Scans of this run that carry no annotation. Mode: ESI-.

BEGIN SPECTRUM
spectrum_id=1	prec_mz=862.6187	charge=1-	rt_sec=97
ProductMz	relative abundance
60.982	832
127.905	322
213.014	999
228.053	410
703.244	400
704.988	428
END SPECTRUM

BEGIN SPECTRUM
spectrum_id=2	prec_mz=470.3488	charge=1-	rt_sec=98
ProductMz	relative abundance
60.901	86
111.081	782
142.943	65
173.081	999
215.127	352
470.349	143
END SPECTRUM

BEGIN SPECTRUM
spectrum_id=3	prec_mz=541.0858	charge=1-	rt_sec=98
ProductMz	relative abundance
54.911	113
60.898	193
60.901	137
164.088	132
213.014	557
215.101	839
497.096	999
531.423	149
END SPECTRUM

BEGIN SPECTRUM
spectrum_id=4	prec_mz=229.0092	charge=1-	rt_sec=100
ProductMz	relative abundance
229.009	999
END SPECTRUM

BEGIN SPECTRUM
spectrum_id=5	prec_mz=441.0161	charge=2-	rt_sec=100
ProductMz	relative abundance
51.838	43
59.089	52
60.875	109
96.959	121
101.668	60
124.062	52
128.434	50
169.788	48
215.245	425
441.016	999
END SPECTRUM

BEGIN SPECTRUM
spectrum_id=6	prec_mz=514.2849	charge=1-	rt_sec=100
ProductMz	relative abundance
73.059	61
84.990	69
124.139	65
216.196	339
217.108	75
290.018	79
390.996	72
514.285	999
END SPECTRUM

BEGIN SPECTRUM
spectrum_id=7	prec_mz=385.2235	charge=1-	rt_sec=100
ProductMz	relative abundance
75.008	999
85.028	840
94.994	278
113.023	604
216.168	944
216.192	619
345.835	334
364.987	571
385.224	623
END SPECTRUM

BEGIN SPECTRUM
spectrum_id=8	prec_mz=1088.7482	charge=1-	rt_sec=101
ProductMz	relative abundance
84.090	370
104.882	354
108.896	350
140.824	425
143.118	502
143.871	351
155.082	518
181.969	382
186.125	462
197.129	999
772.876	422
893.608	502
1006.053	378
END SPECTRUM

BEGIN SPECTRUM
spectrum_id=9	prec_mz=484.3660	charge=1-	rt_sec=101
ProductMz	relative abundance
52.007	55
73.993	66
88.025	57
125.097	892
169.088	66
187.097	999
302.193	71
484.366	213
END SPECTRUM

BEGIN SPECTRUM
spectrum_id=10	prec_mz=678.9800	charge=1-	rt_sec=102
ProductMz	relative abundance
60.981	422
60.984	286
74.899	249
166.992	999
302.237	516
356.394	263
385.747	239
END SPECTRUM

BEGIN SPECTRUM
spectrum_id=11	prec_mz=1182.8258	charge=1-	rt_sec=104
ProductMz	relative abundance
83.245	137
107.729	132
119.421	145
177.726	145
202.216	158
202.238	143
215.617	999
341.517	152
957.988	164
END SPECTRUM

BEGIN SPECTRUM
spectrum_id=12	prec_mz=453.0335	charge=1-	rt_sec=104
ProductMz	relative abundance
60.985	136
60.988	97
143.010	116
146.132	84
178.844	99
213.014	411
453.035	999
END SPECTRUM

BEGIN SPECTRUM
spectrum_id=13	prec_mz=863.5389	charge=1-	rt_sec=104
ProductMz	relative abundance
60.983	999
213.014	688
302.237	849
422.122	360
551.121	366
625.057	350
END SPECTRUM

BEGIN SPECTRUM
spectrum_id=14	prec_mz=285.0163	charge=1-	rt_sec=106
ProductMz	relative abundance
76.990	113
180.031	89
216.989	210
223.207	148
244.984	213
257.022	999
264.990	385
267.198	137
END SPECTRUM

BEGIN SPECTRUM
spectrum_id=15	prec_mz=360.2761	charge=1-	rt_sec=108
ProductMz	relative abundance
66.010	999
80.924	889
103.116	759
121.970	881
150.851	955
176.905	795
END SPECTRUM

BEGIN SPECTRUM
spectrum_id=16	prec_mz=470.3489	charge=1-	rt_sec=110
ProductMz	relative abundance
63.926	53
111.081	719
164.118	54
172.862	54
173.081	999
216.073	333
247.768	50
407.500	60
470.351	183
END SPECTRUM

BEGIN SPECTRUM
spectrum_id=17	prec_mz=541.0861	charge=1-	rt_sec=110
ProductMz	relative abundance
60.898	256
97.062	160
196.825	166
213.014	829
215.105	999
215.130	338
218.276	142
497.096	984
END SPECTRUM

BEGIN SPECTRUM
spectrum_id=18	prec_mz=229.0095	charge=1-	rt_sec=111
ProductMz	relative abundance
229.009	999
END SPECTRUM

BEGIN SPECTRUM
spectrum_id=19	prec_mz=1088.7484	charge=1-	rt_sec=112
ProductMz	relative abundance
79.038	357
91.078	319
143.118	639
155.082	999
197.130	911
389.177	432
1088.738	692
END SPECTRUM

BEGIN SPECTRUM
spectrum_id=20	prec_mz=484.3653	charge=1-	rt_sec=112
ProductMz	relative abundance
60.981	72
97.065	56
125.096	743
136.046	31
169.086	61
182.115	31
187.097	999
214.840	125
214.866	160
358.702	31
423.094	36
484.364	146
END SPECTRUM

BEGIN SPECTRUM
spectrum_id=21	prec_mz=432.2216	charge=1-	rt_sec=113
ProductMz	relative abundance
79.956	222
124.007	999
361.226	69
366.266	73
432.221	390
END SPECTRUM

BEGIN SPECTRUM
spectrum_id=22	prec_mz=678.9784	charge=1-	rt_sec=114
ProductMz	relative abundance
140.940	254
159.949	267
166.991	999
217.008	955
484.385	261
END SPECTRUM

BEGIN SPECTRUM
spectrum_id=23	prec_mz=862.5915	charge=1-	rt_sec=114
ProductMz	relative abundance
190.890	347
213.015	699
213.112	396
217.170	999
217.195	844
248.878	363
269.818	370
312.332	424
450.851	394
489.993	436
508.107	384
END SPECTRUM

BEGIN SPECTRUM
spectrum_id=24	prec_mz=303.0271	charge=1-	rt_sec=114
ProductMz	relative abundance
57.057	172
132.847	121
210.834	144
216.988	377
217.168	413
217.190	232
257.022	999
282.979	287
END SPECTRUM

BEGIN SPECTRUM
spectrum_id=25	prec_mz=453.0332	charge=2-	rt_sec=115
ProductMz	relative abundance
55.153	112
57.788	102
60.025	106
60.481	92
60.820	203
80.199	118
85.335	98
98.751	93
109.281	91
139.792	91
143.010	298
153.264	98
197.003	109
213.014	576
215.608	647
353.573	102
453.035	999
470.003	120
END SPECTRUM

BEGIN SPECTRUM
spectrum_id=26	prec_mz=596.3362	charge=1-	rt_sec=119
ProductMz	relative abundance
187.022	678
216.911	261
216.932	999
221.153	383
407.170	595
568.328	264
596.330	777
END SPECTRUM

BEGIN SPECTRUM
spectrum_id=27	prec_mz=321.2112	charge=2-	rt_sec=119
ProductMz	relative abundance
54.519	28
63.275	32
96.959	500
104.068	27
146.960	150
174.955	154
197.005	35
218.974	55
252.989	52
254.986	60
280.983	53
300.990	99
321.211	999
END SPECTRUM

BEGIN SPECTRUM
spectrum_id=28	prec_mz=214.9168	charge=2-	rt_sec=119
ProductMz	relative abundance
60.725	222
60.728	214
61.643	161
61.987	160
116.995	222
122.893	894
124.156	179
125.873	465
128.995	273
149.727	173
153.128	177
157.862	248
166.992	572
167.009	175
186.897	679
194.987	999
216.712	623
232.495	174
END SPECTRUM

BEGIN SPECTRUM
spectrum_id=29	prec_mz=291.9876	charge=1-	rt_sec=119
ProductMz	relative abundance
79.956	185
178.828	30
228.025	992
291.987	999
END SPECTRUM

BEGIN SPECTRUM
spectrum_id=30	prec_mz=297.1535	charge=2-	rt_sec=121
ProductMz	relative abundance
53.204	17
56.516	19
60.694	21
61.412	16
65.506	14
85.110	18
97.900	14
118.733	15
183.012	106
217.264	62
228.989	33
248.996	23
256.984	63
276.991	54
297.153	999
END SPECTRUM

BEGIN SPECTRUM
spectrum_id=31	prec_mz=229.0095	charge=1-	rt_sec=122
ProductMz	relative abundance
229.009	999
END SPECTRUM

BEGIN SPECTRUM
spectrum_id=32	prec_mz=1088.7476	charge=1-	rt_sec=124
ProductMz	relative abundance
125.890	423
143.118	663
155.082	727
186.124	541
197.129	999
256.203	485
612.358	472
788.374	487
893.616	479
997.988	535
1088.749	677
END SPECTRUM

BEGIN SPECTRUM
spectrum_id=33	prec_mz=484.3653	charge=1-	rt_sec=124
ProductMz	relative abundance
60.973	58
97.065	61
125.096	709
169.087	46
187.097	999
214.859	90
214.885	177
468.678	35
484.366	154
END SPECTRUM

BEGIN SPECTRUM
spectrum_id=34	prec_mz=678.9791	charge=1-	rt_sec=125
ProductMz	relative abundance
60.984	468
166.992	999
201.187	347
600.191	294
END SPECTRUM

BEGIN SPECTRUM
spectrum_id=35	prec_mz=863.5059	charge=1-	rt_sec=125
ProductMz	relative abundance
60.909	173
60.913	336
75.032	158
213.014	356
215.060	365
215.085	999
354.740	170
707.786	168
771.952	191
788.533	204
END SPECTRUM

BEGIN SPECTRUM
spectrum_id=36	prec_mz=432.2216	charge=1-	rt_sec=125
ProductMz	relative abundance
79.956	153
122.071	47
124.006	999
162.049	51
217.001	138
217.025	76
432.223	325
END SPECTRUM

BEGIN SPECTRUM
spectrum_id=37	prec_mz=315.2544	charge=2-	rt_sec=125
ProductMz	relative abundance
54.819	30
59.566	27
60.707	33
66.776	31
94.898	31
130.769	27
146.257	28
217.002	128
217.085	31
228.988	70
248.843	28
266.986	64
274.994	48
294.982	42
297.244	119
302.234	34
313.240	33
315.254	999
END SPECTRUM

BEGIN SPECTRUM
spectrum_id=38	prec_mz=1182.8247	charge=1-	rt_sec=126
ProductMz	relative abundance
132.016	945
218.813	999
538.627	912
543.698	971
717.802	985
END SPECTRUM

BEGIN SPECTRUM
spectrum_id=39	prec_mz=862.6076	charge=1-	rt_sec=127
ProductMz	relative abundance
99.051	402
210.991	540
213.014	999
401.956	566
647.763	528
850.476	603
END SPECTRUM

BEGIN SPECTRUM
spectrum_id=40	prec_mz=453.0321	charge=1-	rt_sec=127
ProductMz	relative abundance
50.028	102
141.831	93
143.010	271
181.853	82
213.014	518
230.248	104
324.348	97
381.405	105
453.035	999
END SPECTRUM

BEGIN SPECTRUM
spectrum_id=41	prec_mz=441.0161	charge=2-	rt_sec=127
ProductMz	relative abundance
53.573	58
55.032	63
57.737	52
60.810	125
120.352	59
157.420	61
182.209	53
215.688	240
215.714	147
229.605	56
257.355	63
441.016	999
END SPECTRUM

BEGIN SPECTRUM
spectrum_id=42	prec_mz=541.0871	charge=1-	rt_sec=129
ProductMz	relative abundance
213.015	720
214.954	135
497.097	999
END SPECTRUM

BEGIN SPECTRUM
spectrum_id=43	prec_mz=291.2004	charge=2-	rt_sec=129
ProductMz	relative abundance
50.452	22
54.989	17
60.866	28
63.074	20
67.837	17
79.956	373
80.964	31
119.346	16
186.998	30
204.989	32
215.315	150
228.025	256
240.990	22
250.994	37
268.679	19
271.001	24
291.200	999
END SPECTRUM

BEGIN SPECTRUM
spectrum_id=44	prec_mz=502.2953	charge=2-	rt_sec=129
ProductMz	relative abundance
54.614	68
60.986	111
63.620	65
78.958	74
89.955	74
100.839	66
117.589	75
277.218	999
END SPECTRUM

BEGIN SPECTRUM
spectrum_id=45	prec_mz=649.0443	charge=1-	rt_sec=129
ProductMz	relative abundance
60.981	377
79.889	167
318.083	225
435.021	280
649.045	999
END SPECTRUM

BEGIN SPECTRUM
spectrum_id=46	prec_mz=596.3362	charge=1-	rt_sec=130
ProductMz	relative abundance
75.949	228
155.033	269
167.878	271
187.023	911
220.146	377
221.154	373
254.768	224
285.962	230
347.177	225
362.170	366
407.170	715
596.333	999
END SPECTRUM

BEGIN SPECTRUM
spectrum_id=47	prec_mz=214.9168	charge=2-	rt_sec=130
ProductMz	relative abundance
60.947	303
60.950	139
61.987	122
73.368	123
86.157	124
115.841	140
122.893	697
125.873	317
128.995	248
136.785	124
153.128	136
166.992	528
168.887	135
186.897	678
194.987	999
195.007	289
197.117	230
204.933	129
END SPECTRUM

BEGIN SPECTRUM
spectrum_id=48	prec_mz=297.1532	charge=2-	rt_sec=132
ProductMz	relative abundance
54.600	23
58.816	19
59.585	21
60.887	40
60.890	49
78.309	23
183.012	133
194.313	22
215.189	143
225.333	24
248.996	22
256.984	74
276.991	88
279.233	60
297.153	999
311.395	22
END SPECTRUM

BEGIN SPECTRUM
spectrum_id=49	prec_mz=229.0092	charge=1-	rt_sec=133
ProductMz	relative abundance
229.009	999
END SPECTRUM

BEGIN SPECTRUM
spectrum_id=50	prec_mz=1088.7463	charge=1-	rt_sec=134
ProductMz	relative abundance
143.118	215
155.081	215
186.125	189
197.129	360
215.199	999
302.191	160
558.559	145
893.620	216
END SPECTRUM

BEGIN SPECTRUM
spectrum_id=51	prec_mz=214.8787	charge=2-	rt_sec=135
ProductMz	relative abundance
50.915	152
60.633	373
89.601	198
104.011	195
120.892	184
122.893	610
125.872	191
128.994	429
153.127	332
156.244	194
166.991	628
167.378	171
186.897	615
194.987	999
195.005	278
197.117	227
218.983	396
END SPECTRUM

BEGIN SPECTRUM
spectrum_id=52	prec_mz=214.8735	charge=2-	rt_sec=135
ProductMz	relative abundance
58.944	123
60.576	127
60.632	204
60.900	141
64.013	133
88.250	140
122.893	522
125.872	246
128.995	363
133.939	148
153.127	150
153.757	135
166.992	472
186.898	448
194.987	999
195.005	227
197.118	280
218.968	248
END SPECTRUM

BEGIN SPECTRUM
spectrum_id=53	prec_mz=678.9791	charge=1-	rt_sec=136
ProductMz	relative abundance
60.634	286
65.832	193
90.474	187
162.505	205
166.991	999
218.977	348
253.704	239
384.547	255
427.176	217
END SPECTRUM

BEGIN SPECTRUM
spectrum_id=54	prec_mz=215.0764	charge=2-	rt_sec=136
ProductMz	relative abundance
51.902	143
58.904	145
60.701	207
60.768	155
76.720	157
108.340	156
112.984	148
116.995	163
120.892	167
122.893	573
125.872	364
128.995	288
153.128	160
157.862	182
166.992	692
186.898	328
194.987	999
217.180	562
END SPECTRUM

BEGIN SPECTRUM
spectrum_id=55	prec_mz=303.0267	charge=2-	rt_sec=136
ProductMz	relative abundance
60.701	145
104.237	108
151.396	133
164.754	96
171.259	131
186.596	106
214.994	116
216.990	191
217.195	367
254.986	134
257.021	999
259.244	157
262.993	162
282.978	294
283.743	120
END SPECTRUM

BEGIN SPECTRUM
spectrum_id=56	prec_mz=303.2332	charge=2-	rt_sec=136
ProductMz	relative abundance
50.733	80
59.013	122
60.698	139
66.056	72
87.693	81
114.173	73
115.002	75
116.122	75
190.514	74
216.989	196
217.167	291
257.021	725
259.244	129
262.995	129
282.979	183
303.234	999
325.775	93
END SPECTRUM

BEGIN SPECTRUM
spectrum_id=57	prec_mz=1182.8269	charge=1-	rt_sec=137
ProductMz	relative abundance
174.851	648
197.148	669
212.111	740
375.767	999
385.972	717
END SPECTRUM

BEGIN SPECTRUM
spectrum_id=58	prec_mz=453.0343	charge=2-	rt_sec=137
ProductMz	relative abundance
59.436	66
60.923	137
70.269	68
71.956	74
79.325	73
92.994	79
141.931	75
143.011	216
162.154	88
213.014	342
215.031	632
227.202	100
239.009	94
453.033	999
END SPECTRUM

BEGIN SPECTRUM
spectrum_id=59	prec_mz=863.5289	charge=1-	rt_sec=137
ProductMz	relative abundance
60.980	441
60.983	803
85.093	333
213.013	999
302.238	782
347.011	554
578.582	448
END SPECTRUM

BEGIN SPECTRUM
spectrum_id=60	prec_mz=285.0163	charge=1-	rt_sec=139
ProductMz	relative abundance
87.058	76
178.991	91
216.989	158
244.984	244
257.021	999
264.987	379
END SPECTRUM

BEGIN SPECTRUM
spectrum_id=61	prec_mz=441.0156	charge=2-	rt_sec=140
ProductMz	relative abundance
50.771	51
50.785	66
54.635	46
60.681	89
60.684	67
100.232	50
140.841	58
217.575	194
319.528	66
441.017	999
END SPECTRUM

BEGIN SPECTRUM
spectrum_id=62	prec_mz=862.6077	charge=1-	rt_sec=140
ProductMz	relative abundance
60.980	999
60.983	980
113.922	689
213.013	896
264.298	634
280.817	655
END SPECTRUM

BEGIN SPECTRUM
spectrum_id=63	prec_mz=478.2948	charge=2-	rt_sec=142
ProductMz	relative abundance
52.603	50
60.707	93
60.904	55
62.023	45
67.537	46
78.958	68
79.956	44
80.031	45
85.641	49
158.494	58
166.708	55
217.075	226
217.130	57
224.069	85
253.217	999
478.293	82
END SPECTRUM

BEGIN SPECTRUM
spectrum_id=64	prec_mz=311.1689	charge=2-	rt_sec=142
ProductMz	relative abundance
57.200	12
60.897	13
60.900	16
75.356	11
133.718	11
136.910	13
183.012	82
184.020	19
215.125	40
215.151	56
221.745	12
224.409	11
245.933	13
266.984	11
290.985	70
293.216	21
302.241	18
311.169	999
END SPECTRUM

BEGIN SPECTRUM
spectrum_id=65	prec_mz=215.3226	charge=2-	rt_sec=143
ProductMz	relative abundance
65.454	185
74.018	179
78.380	168
112.430	165
122.893	426
125.872	789
128.995	325
160.501	167
166.525	192
166.991	595
186.897	331
194.014	193
194.987	999
195.006	324
218.954	546
END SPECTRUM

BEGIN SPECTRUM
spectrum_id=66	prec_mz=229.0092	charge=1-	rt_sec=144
ProductMz	relative abundance
215.190	6
229.009	999
END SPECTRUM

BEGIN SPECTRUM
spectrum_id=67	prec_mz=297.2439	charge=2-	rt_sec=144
ProductMz	relative abundance
60.694	36
125.111	24
169.122	90
183.011	84
217.258	82
225.630	26
256.983	80
276.990	82
279.232	130
297.243	999
END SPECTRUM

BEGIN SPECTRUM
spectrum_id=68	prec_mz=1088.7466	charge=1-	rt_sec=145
ProductMz	relative abundance
143.118	298
155.082	318
176.017	191
186.123	262
197.129	445
215.194	999
215.219	482
256.202	273
321.100	219
742.424	208
1088.749	224
END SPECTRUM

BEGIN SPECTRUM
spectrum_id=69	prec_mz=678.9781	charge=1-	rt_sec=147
ProductMz	relative abundance
60.911	171
60.913	102
166.992	477
178.836	105
215.080	999
302.234	199
END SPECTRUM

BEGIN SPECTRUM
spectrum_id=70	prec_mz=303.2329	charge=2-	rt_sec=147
ProductMz	relative abundance
52.771	31
54.753	32
59.013	93
60.699	59
74.977	34
146.416	35
168.408	43
214.992	42
216.989	91
217.164	80
217.188	78
257.021	308
258.023	76
259.243	49
282.979	71
303.233	999
END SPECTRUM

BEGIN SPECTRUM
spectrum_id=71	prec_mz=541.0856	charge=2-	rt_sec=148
ProductMz	relative abundance
87.004	158
94.433	144
104.308	155
112.567	153
112.821	167
139.974	169
173.937	151
177.587	189
213.015	796
217.187	680
277.691	181
290.099	191
315.556	164
497.093	999
519.565	175
END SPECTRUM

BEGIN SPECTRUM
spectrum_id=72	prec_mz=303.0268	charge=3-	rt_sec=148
ProductMz	relative abundance
69.801	63
88.865	69
191.014	66
196.576	69
199.561	63
216.990	126
217.175	280
242.987	129
254.986	108
257.021	999
259.243	287
262.994	147
282.982	223
END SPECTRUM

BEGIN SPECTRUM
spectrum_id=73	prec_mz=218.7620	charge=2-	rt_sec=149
ProductMz	relative abundance
58.972	163
60.821	254
113.954	171
122.400	168
132.620	186
132.989	203
142.990	186
154.992	220
160.222	202
170.987	365
178.992	595
190.991	240
198.982	660
199.000	688
215.631	999
END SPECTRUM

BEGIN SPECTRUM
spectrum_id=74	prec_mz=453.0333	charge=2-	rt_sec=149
ProductMz	relative abundance
53.281	79
60.984	120
60.987	132
68.247	84
72.697	88
79.204	83
80.904	85
88.230	89
108.922	83
132.077	90
143.010	199
213.013	417
215.589	108
215.629	150
246.011	93
340.510	96
453.035	999
END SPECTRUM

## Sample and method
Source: Mus musculus
MS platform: Thermo Q Exactive HF-X Orbitrap
Study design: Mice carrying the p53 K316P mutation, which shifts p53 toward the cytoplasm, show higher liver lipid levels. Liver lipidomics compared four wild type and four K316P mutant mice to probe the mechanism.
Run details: genotype: wild type; material: liver; strain: C57BL/6J; method: reversed phase C18 lipidomics, positive/negative switching; extract: water/methanol/MTBE liquid-liquid partition
Project: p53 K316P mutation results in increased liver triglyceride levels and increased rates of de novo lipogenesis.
